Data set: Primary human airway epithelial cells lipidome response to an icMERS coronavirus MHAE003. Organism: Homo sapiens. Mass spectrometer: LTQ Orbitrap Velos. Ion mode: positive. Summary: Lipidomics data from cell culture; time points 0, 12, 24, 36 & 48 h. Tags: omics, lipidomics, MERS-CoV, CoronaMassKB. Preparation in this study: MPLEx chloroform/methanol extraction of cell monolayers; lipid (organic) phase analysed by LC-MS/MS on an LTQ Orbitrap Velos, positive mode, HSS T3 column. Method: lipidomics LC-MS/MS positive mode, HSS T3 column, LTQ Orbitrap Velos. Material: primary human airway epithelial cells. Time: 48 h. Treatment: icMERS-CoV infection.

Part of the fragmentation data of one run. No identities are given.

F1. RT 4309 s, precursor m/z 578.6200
strong (>30%): 560.803

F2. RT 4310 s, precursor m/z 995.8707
strong (>30%): 978.307
medium (5-30%): 979.145 940.137 938.283 936.207 856.065 977.317 868.135 908.166 954.291 987.856 920.170 867.164
weak (<5%): 964.337

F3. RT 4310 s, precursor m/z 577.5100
strong (>30%): 340.415 341.413
medium (5-30%): 313.386 560.873 321.359 559.786 503.693 314.357 135.161 219.271 558.784 137.155 319.378
weak (<5%): 220.229

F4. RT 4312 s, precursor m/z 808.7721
strong (>30%): 791.094
medium (5-30%): 563.928 753.915 773.472 792.051 774.243 535.921 772.614 752.979
weak (<5%): 756.075 523.658 537.610 696.849 792.865

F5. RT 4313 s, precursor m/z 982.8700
strong (>30%): 965.215 966.124
medium (5-30%): 682.852 656.814 630.779 683.848 655.830 657.806 964.573 629.784 631.777 947.172 681.840 948.216

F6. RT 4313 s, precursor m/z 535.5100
strong (>30%): 517.687 289.356 281.241 516.703 518.792 135.129
medium (5-30%): 191.232 121.152 177.177

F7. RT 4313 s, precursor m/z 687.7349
strong (>30%): 669.947
medium (5-30%): 505.788 631.957 519.740 603.815 533.795 477.673 617.844 547.856 575.873 561.841 589.885 449.713 491.734

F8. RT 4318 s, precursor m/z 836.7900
strong (>30%): 819.283 820.054 563.745 537.853 565.810 535.754
medium (5-30%): 818.240 780.948 564.759 536.780 802.111 581.855 777.963 809.051

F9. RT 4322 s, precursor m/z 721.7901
strong (>30%): 705.031 704.070 703.267
medium (5-30%): 595.557 661.819 651.032 705.730 352.658 633.027 157.187

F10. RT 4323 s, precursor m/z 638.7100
strong (>30%): 620.035
medium (5-30%): 621.043

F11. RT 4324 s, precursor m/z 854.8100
strong (>30%): 581.776 580.771 553.718 552.722
medium (5-30%): 551.737 579.772 837.142
weak (<5%): 836.245 609.845

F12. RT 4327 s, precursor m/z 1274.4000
strong (>30%): 637.705 636.701 638.708

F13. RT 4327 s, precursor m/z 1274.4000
strong (>30%): 637.932 636.967 638.889
weak (<5%): 639.765

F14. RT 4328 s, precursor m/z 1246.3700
strong (>30%): 609.672 637.704 608.669 638.708 636.700 610.676
weak (<5%): 352.394 353.399 296.332

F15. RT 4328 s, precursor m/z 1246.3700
strong (>30%): 637.937 609.911 636.962 638.902 608.909 610.887

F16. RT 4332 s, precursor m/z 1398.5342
strong (>30%): 763.845 762.842
medium (5-30%): 636.700 637.705
weak (<5%): 506.564

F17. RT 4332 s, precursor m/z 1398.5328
strong (>30%): 762.841
medium (5-30%): 506.565 636.700 534.596 744.831

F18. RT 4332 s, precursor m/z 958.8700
strong (>30%): 942.130 658.819 941.143 659.795 632.786 604.737 631.768 657.814 630.771
medium (5-30%): 633.871 605.753 603.759 629.829 924.088

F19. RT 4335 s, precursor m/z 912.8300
strong (>30%): 896.128 629.772 895.209 628.789 627.785 894.230
medium (5-30%): 655.810 589.874 626.797 613.893 856.127 654.857 855.215 630.805

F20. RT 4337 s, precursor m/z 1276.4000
strong (>30%): 638.708 637.705 639.711
medium (5-30%): 636.700 640.715

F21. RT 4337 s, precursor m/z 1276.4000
strong (>30%): 638.923 637.939 639.918
medium (5-30%): 637.021 640.912

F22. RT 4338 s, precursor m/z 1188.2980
strong (>30%): 636.700 552.607
medium (5-30%): 580.638 608.669
weak (<5%): 296.331 352.395

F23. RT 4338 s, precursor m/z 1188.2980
strong (>30%): 636.930 552.833
medium (5-30%): 608.931 580.874
weak (<5%): 637.624

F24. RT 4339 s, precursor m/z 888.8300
strong (>30%): 604.757 605.764 872.093 871.217 603.742
medium (5-30%): 832.086 606.770 833.139 870.388 589.755 631.831 831.155 854.141 564.913

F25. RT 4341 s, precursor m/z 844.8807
strong (>30%): 827.213 608.897 828.145 788.955
medium (5-30%): 810.232 659.906 813.189 588.903 702.051 790.030 184.217 787.083 826.505 609.552

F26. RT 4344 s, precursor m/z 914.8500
strong (>30%): 629.784 897.154 630.811 896.177 898.111
medium (5-30%): 658.834 631.830 657.842 555.773 573.849 603.802 632.903 580.775 858.191

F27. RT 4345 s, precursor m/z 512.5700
strong (>30%): 358.394 357.392
medium (5-30%): 356.388
weak (<5%): 339.376

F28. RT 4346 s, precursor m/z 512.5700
strong (>30%): 359.659 494.709 495.713
medium (5-30%): 353.671 414.735 386.680 456.701 425.366 315.326 360.712 476.860 466.333 184.173
weak (<5%): 442.660

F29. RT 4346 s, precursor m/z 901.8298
strong (>30%): 884.193 883.182 885.073 846.049
medium (5-30%): 845.157 603.837 874.192 844.190 602.795 645.823 866.229 842.153 604.776 617.934

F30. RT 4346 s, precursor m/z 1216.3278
strong (>30%): 636.701 580.639 608.669
weak (<5%): 352.393 296.330 324.362

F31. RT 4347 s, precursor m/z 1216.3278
strong (>30%): 636.919 608.873 580.850
weak (<5%): 637.682 609.481

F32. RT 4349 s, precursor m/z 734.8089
strong (>30%): 717.820
weak (<5%): 716.093 184.141

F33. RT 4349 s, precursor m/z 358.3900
strong (>30%): 329.344 330.390 112.041 306.275 141.136 160.200 190.770 315.208 337.669 301.263 274.219
medium (5-30%): 282.283 268.277 256.185

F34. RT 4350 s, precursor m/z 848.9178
strong (>30%): 831.136 832.085 549.695 814.156 577.745 575.801
medium (5-30%): 591.800 551.732 565.796 603.782 592.800 793.011 566.818 796.119

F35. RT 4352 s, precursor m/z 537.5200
strong (>30%): 520.217 407.726
medium (5-30%): 155.172 169.170 141.172 504.485 408.739 518.959 479.234 113.142 520.853 257.217 301.725

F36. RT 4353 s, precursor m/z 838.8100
strong (>30%): 822.143 821.105 565.713
medium (5-30%): 537.751 783.079 551.750 781.170 538.739 564.787 791.852 792.869 539.857 708.036 579.716

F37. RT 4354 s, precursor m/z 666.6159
strong (>30%): 184.073
medium (5-30%): 353.397 352.395 648.628 497.271 498.276 356.391 554.336 647.722
weak (<5%): 357.396 576.636 553.336 272.297 300.288

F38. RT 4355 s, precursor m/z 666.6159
strong (>30%): 369.455
medium (5-30%): 647.980 648.995 370.363 649.785 576.914 610.901
weak (<5%): 631.564 609.641 353.668 590.331

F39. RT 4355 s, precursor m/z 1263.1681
strong (>30%): 1245.290 1175.669 702.485 541.057 843.661 667.032 966.310 637.774 894.890 910.131 492.595 728.618 1009.038
medium (5-30%): 660.030

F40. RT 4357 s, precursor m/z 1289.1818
strong (>30%): 652.942 1271.512 637.945 1229.671 961.111 1171.594 1243.385 1237.727
medium (5-30%): 975.535 624.943 1157.423 738.024 610.790 1272.247

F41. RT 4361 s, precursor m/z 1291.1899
strong (>30%): 1273.713
medium (5-30%): 605.732 1274.777 1272.597 667.712 1125.559 1261.332 1233.644 652.863 730.943 702.958 661.937 1067.323 1158.484

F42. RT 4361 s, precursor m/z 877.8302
strong (>30%): 578.803 604.761 860.144 577.681 861.122 859.238
medium (5-30%): 576.787 603.682 606.856 822.158 564.767 590.816 569.671 595.070

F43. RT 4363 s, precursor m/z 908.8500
strong (>30%): 607.782 606.775 609.772 608.778
medium (5-30%): 635.804 634.825 605.773 892.090 580.732 581.749 579.743 578.758 552.717 553.701

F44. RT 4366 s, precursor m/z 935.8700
strong (>30%): 635.837 634.838 633.855 636.900 919.138 607.811 661.877 606.805 608.818 632.850 662.899 579.828 918.249
medium (5-30%): 578.737

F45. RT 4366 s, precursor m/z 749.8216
strong (>30%): 749.830 300.326 272.294
medium (5-30%): 301.328 268.300 273.298 356.388 244.264 731.822 296.330 357.392 184.073 203.143 282.315

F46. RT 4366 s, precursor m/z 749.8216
strong (>30%): 733.088 732.142
medium (5-30%): 731.086 720.076
weak (<5%): 672.870 565.951 607.997 714.883

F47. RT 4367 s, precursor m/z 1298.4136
strong (>30%): 636.699 662.715
medium (5-30%): 1261.113 1163.076 1247.369 551.466 792.868 206.236 154.203 352.391 604.141
weak (<5%): 399.736 290.183 97.056

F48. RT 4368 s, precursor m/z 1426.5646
strong (>30%): 791.875 790.872
medium (5-30%): 636.701 637.705
weak (<5%): 534.597 535.598

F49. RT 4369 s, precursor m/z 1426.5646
strong (>30%): 790.872
medium (5-30%): 534.596 636.700 772.861
weak (<5%): 296.331

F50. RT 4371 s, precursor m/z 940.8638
strong (>30%): 924.116 589.685
medium (5-30%): 923.256 922.246 641.793 655.834 683.782 657.844 882.211 883.256 884.189 885.182 656.887
weak (<5%): 682.768

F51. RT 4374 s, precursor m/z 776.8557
strong (>30%): 760.029 759.222
medium (5-30%): 757.956

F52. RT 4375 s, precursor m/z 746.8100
strong (>30%): 729.927 728.956 564.844 605.786
medium (5-30%): 184.098 711.966 711.045 717.032 592.946
weak (<5%): 565.998 701.089 646.943 715.373 604.779

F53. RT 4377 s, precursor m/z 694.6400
strong (>30%): 356.388 357.392
medium (5-30%): 339.382 338.378 352.395 358.393 353.397 675.757 282.315 300.324

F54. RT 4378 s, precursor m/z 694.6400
strong (>30%): 676.008 676.879 677.906
medium (5-30%): 636.539 634.921 632.919 590.912 633.981

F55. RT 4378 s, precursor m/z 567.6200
strong (>30%): 436.720 478.765 437.736
medium (5-30%): 394.655 479.767 438.737 548.854 395.677 396.687 549.810

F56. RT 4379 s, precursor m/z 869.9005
strong (>30%): 852.174
medium (5-30%): 834.096 812.105 852.989 814.143 851.165
weak (<5%): 824.212 800.061 828.118 796.146 659.989 810.123 561.870 295.344

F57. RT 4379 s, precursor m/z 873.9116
strong (>30%): 840.117 857.201 575.851 858.172
medium (5-30%): 638.940 856.232 603.788 638.002 822.183 577.651 550.825 601.770 801.118 590.852

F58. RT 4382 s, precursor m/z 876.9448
strong (>30%): 577.745 842.075 860.164 859.281 603.773
medium (5-30%): 605.823 858.368 824.164 576.880 575.842 579.905 520.769 551.894
weak (<5%): 604.741

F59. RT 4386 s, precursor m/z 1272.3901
strong (>30%): 664.974 608.907 636.943
weak (<5%): 609.754 666.036

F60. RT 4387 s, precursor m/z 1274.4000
strong (>30%): 665.735 609.672 666.738 608.669 664.731 637.704 610.675
medium (5-30%): 638.707 636.700 352.393
weak (<5%): 353.395 296.330 647.724

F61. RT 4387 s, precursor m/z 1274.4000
strong (>30%): 665.958 609.880 666.946 664.942 608.892 637.920 610.840
medium (5-30%): 636.935 638.900
weak (<5%): 667.876

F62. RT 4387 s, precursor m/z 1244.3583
strong (>30%): 664.731 580.638 636.700 608.669 352.393
medium (5-30%): 296.331 324.362 646.719 618.688 590.659 562.628
weak (<5%): 356.388 268.299

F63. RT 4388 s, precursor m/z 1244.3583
strong (>30%): 664.999 636.928 580.870 608.921
weak (<5%): 637.641 581.770 665.807

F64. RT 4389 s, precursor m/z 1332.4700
strong (>30%): 666.738 665.735 667.742
medium (5-30%): 664.731 668.745
weak (<5%): 353.397 352.394

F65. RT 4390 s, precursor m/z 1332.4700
strong (>30%): 666.996 666.018 667.978
medium (5-30%): 665.044 668.952

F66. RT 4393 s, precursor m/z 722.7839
strong (>30%): 594.653 666.648 356.386
medium (5-30%): 300.325 184.073 338.382 607.260 665.719 566.614 455.447 288.355 552.529 225.173 291.232

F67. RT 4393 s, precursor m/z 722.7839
strong (>30%): 705.872 704.977 594.892 666.950
medium (5-30%): 704.023 667.858 706.801 664.887 663.002 649.322 635.032 591.858 663.749 676.945

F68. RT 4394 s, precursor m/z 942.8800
strong (>30%): 925.273 924.260 926.189 886.087 887.136
medium (5-30%): 657.777 685.910 656.917 659.856 658.814 883.202 684.794 907.250 643.886

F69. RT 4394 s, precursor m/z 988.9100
strong (>30%): 688.855 604.763 689.846 971.206 687.873
medium (5-30%): 603.789 972.172 605.743 660.831 632.802 659.835 661.866
weak (<5%): 970.458 716.966

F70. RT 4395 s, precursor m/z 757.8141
strong (>30%): 739.997
medium (5-30%): 589.843 603.799 687.984 645.880 547.819 617.901 503.188 674.016 701.866 505.663 491.823 519.744 575.790

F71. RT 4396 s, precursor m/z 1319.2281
strong (>30%): 1302.680 966.667 654.059 978.214 1274.839
medium (5-30%): 1104.367 1301.382 564.769 800.227 748.123 759.713 755.129 666.267 920.121

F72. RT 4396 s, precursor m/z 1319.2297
strong (>30%): 1301.736 759.099 553.771
medium (5-30%): 1231.525 1302.657 580.700 652.773 561.744 1206.661 1150.826 653.962 392.416 668.028 1228.662

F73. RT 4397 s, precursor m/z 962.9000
strong (>30%): 662.857 578.719 663.834 688.863 689.849 946.142 661.860 579.721 606.774 577.723 945.189
medium (5-30%): 660.835 607.762 687.835

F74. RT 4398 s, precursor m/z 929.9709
strong (>30%): 912.284 913.296
medium (5-30%): 874.177 911.321 873.156 618.885 894.201 895.250 872.308 630.854 619.951 617.938 902.303 870.260

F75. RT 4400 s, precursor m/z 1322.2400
strong (>30%): 1304.723 783.869 1303.373 1262.481
medium (5-30%): 1244.994 604.820 914.249 761.957 1236.501 737.973 997.415 658.884 1286.917 1213.642

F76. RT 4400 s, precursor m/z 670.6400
strong (>30%): 651.738 355.403 354.399 353.397 356.406
medium (5-30%): 649.732 664.042 544.818 212.949 99.111 394.122 439.750

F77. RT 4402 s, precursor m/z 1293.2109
strong (>30%): 1276.799 1042.008 1041.178
medium (5-30%): 1264.788 1162.577 926.158 1040.040 1266.293 1236.653 1144.573 1234.058 1047.861 1182.631 874.232

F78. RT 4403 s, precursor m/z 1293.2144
strong (>30%): 1275.570 709.015 1235.716 1274.414 746.979
medium (5-30%): 1193.487 813.110 1246.384 664.221 1233.660 1212.906 940.525 1250.139 1276.871

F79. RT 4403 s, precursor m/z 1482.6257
strong (>30%): 819.907 818.904
medium (5-30%): 562.628 664.731 665.735 563.630 801.897 800.893 534.597 506.565
weak (<5%): 590.660 352.393 535.599 591.663

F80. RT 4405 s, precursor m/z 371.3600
strong (>30%): 244.255 261.283 234.293 162.129 235.260 190.240
medium (5-30%): 147.071 230.239 219.267 262.316 352.735 243.306 257.300 137.142

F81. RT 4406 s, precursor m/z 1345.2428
strong (>30%): 1328.661 667.086 1288.587 1287.671 680.212 665.096 1006.567 666.042 1292.277 1080.218 1252.743 1231.602 682.105 741.919

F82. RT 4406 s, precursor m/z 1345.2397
strong (>30%): 680.056 665.992 681.015 666.947 1327.638 682.354 679.005
medium (5-30%): 1301.176 821.277 1285.756 783.202 765.486 1285.063 665.120

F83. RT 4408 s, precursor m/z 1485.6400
strong (>30%): 820.910 819.907 821.915
medium (5-30%): 818.905 665.734 666.739 664.729
weak (<5%): 1263.002 667.742

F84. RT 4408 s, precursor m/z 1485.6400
strong (>30%): 820.183 821.140 819.215
medium (5-30%): 822.126 665.959
weak (<5%): 664.954 666.983

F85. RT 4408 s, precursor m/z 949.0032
strong (>30%): 675.828 647.769 649.795 661.770 932.227 931.251 551.683 565.692
medium (5-30%): 579.716 914.185 689.828 886.180 930.302 884.413

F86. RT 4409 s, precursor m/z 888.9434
strong (>30%): 873.181 872.261 855.241
medium (5-30%): 605.968 623.015 566.879 871.344 595.015 567.933 604.958 624.077 606.975 837.368 854.274

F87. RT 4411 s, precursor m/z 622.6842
strong (>30%): 604.872 578.858
medium (5-30%): 492.764 534.798 576.862 301.261 605.861

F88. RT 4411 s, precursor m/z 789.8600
strong (>30%): 789.860 184.073
medium (5-30%): 284.294 285.298
weak (<5%): 185.077 534.594 772.859 95.086 97.101 123.117 340.357 771.860 111.117 109.101

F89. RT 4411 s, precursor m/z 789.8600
strong (>30%): 773.137 772.102
medium (5-30%): 534.892 184.201 771.052 553.925 755.268 756.056
weak (<5%): 754.303 604.780 715.981 730.073 734.055 732.036

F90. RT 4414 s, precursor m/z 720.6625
strong (>30%): 184.073 356.388 384.418
medium (5-30%): 369.349 355.374 254.119 697.212 459.952 311.200 569.947 228.192 633.861 181.908 99.001

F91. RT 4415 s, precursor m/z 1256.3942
strong (>30%): 1238.655 1200.516 1196.495
medium (5-30%): 695.760 1182.486 1081.283 592.942 653.151 1185.566 653.820 1194.012 1222.421 1198.667 435.651
